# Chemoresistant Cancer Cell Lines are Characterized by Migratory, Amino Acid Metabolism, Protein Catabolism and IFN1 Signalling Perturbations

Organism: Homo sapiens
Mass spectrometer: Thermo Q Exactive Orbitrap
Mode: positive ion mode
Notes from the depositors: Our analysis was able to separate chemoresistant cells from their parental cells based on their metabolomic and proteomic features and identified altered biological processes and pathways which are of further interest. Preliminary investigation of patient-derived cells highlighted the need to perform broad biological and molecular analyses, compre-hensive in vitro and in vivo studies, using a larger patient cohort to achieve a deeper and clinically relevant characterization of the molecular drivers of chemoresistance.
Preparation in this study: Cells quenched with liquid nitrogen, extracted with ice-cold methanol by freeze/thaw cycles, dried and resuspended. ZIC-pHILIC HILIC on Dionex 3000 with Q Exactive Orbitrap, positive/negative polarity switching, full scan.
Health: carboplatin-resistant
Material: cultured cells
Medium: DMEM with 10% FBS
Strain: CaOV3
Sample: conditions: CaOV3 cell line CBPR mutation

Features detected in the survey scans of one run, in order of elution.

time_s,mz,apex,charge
628,194.085,1.6e6,-
628,141.114,1.1e6,-
629,410.117,2.8e6,-
629,186.112,2.0e6,-
629,385.101,1.6e6,-
629,197.053,1.4e6,-
629,325.849,9.2e5,-
630,193.058,4.6e6,-
630,432.099,2.6e6,-
630,395.215,1.8e6,-
630,351.250,1.2e6,-
631,139.098,2.0e6,-
631,131.048,1.8e6,-
632,249.157,2.2e6,-
632,130.012,2.2e6,-
632,301.151,1.4e6,-
632,734.147,1.2e6,-
632,85.052,1.1e6,-
632,323.850,9.4e5,-
633,130.042,3.9e6,-
633,147.076,2.3e6,-
633,130.030,2.1e6,-
633,175.072,1.5e6,-
633,106.087,1.3e6,-
634,162.076,5.6e6,-
634,130.067,3.6e6,-
634,141.066,2.1e6,-
634,561.141,1.2e6,-
634,283.819,1.2e6,-
634,148.061,1.1e6,-
634,145.003,1.0e6,-
634,331.254,9.8e5,-
634,281.821,9.4e5,-
634,502.711,9.1e5,-
635,211.069,3.7e6,1
635,583.123,1.6e6,-
635,235.080,1.3e6,-
635,120.102,1.0e6,-
635,213.124,8.6e5,-
635,168.065,8.6e5,-
636,130.069,1.8e6,-
637,417.775,1.2e6,-
637,276.728,1.1e6,-
637,605.105,1.7e6,-
637,400.244,9.5e5,-
637,291.092,9.5e5,-
638,349.265,1.2e6,-
639,454.080,4.5e6,1
639,160.097,1.5e6,-
641,118.072,3.3e6,-
641,476.063,2.9e6,-
641,302.121,1.7e6,-
642,325.038,5.2e6,-
642,131.338,2.1e6,-
642,132.872,1.8e6,-
642,132.073,1.6e6,-
643,475.135,2.0e6,-
643,778.110,1.3e6,-
644,627.086,3.6e6,-
644,551.575,1.7e6,-
645,132.124,3.7e6,-
645,346.092,2.6e6,-
645,358.270,2.2e6,-
646,305.108,2.2e6,-
646,457.204,2.2e6,-
646,146.987,1.6e6,-
646,118.039,1.2e6,-
647,118.070,5.3e6,-
647,455.205,4.7e6,-
647,118.051,3.9e6,-
647,235.050,3.8e6,-
647,285.179,3.4e6,-
647,283.126,2.4e6,-
647,327.090,2.3e6,-
647,478.114,1.7e6,-
647,115.076,1.5e6,-
647,263.196,4.0e6,-
647,132.160,1.8e6,-
648,190.083,4.8e6,-
648,343.190,3.7e6,-
648,223.033,2.5e6,-
648,174.124,2.1e6,-
648,309.967,1.7e6,-
648,132.128,1.5e6,-
648,306.166,1.3e6,-
649,221.035,4.7e6,-
649,237.048,2.0e6,-
649,257.074,2.0e6,-
649,480.167,1.7e6,-
649,456.207,1.5e6,-
649,311.965,1.4e6,-
650,119.084,4.7e6,-
650,329.142,3.5e6,-
650,132.077,2.1e6,-
650,405.807,1.2e6,-
652,118.119,3.1e6,-
652,118.066,1.5e6,-
652,288.253,1.1e6,-
652,86.099,1.0e6,-
653,367.150,1.1e6,-
654,216.058,4.8e6,-
654,320.182,3.0e6,-
654,132.064,2.9e6,-
654,132.084,2.6e6,-
654,282.030,1.5e6,-
654,144.994,1.4e6,-
654,761.587,8.9e5,-
654,102.066,8.7e5,-
655,180.116,2.7e6,-
655,856.037,1.1e6,-
656,192.025,1.3e6,-
657,130.159,8.7e5,-
657,144.970,1.7e6,-
657,223.108,1.4e6,-
657,760.583,1.3e6,-
658,453.845,1.9e6,-
658,283.818,1.6e6,-
658,276.728,1.3e6,-
658,144.998,1.1e6,-
658,1069.422,9.1e5,-
659,262.129,9.7e5,-
660,147.077,4.7e6,-
660,129.066,3.0e6,-
660,144.973,1.3e6,-
660,160.108,1.3e6,-
661,502.712,2.2e6,-
663,105.056,1.5e6,-
663,951.156,1.2e6,-
663,213.123,1.1e6,-
663,506.708,9.1e5,-
664,171.113,4.5e6,-
664,102.055,4.3e6,-
664,213.978,3.2e6,-
664,184.073,1.6e6,-
664,150.111,1.4e6,-
664,376.226,1.1e6,-
664,295.129,1.0e6,-
664,191.085,1.0e6,-
664,147.978,1.0e6,-
664,112.051,9.6e5,-
665,258.109,2.9e6,-
665,172.041,1.9e6,-
665,504.710,1.7e6,-
665,349.265,1.4e6,-
665,599.401,1.3e6,-
665,134.031,1.1e6,-
665,276.108,8.6e5,-
666,299.987,2.2e6,-
666,149.133,1.4e6,-
666,87.026,1.2e6,-
666,150.993,1.1e6,-
666,1069.671,9.9e5,-
667,343.937,2.5e6,-
667,417.775,1.8e6,-
667,365.055,1.7e6,-
667,407.160,1.2e6,-
667,238.991,1.1e6,-
668,150.037,4.6e6,-
668,150.104,2.3e6,-
668,950.929,2.0e6,-
668,138.049,1.9e6,-
668,362.149,1.1e6,-
668,697.539,1.0e6,-
668,157.097,9.8e5,-
668,339.979,9.7e5,-
669,950.706,2.0e6,-
669,150.085,1.5e6,-
669,132.106,1.1e6,-
669,953.485,8.6e5,-
670,188.128,3.7e6,-
670,144.963,1.1e6,-
671,135.035,1.2e6,-
671,144.998,1.2e6,-
671,106.086,1.1e6,-
671,361.987,8.9e5,-
672,196.097,1.5e6,-
673,341.939,2.8e6,-
673,214.100,1.4e6,-
674,170.118,3.5e6,-
674,950.820,2.7e6,-
674,455.350,2.3e6,-
674,281.821,1.3e6,-
675,106.050,2.8e6,-
675,170.043,2.3e6,-
676,327.847,9.8e5,-
676,205.071,8.6e5,-
677,236.917,3.2e6,-
677,157.061,2.3e6,-
677,186.113,3.0e6,-
677,187.108,2.1e6,-
677,205.077,1.6e6,-
677,145.003,1.5e6,-
677,205.129,1.2e6,-
678,127.073,4.2e6,-
678,130.967,2.9e6,-
678,439.008,1.1e6,-
678,950.598,9.9e5,-
678,500.713,9.4e5,-
679,144.081,3.8e6,-
679,409.187,3.2e6,1
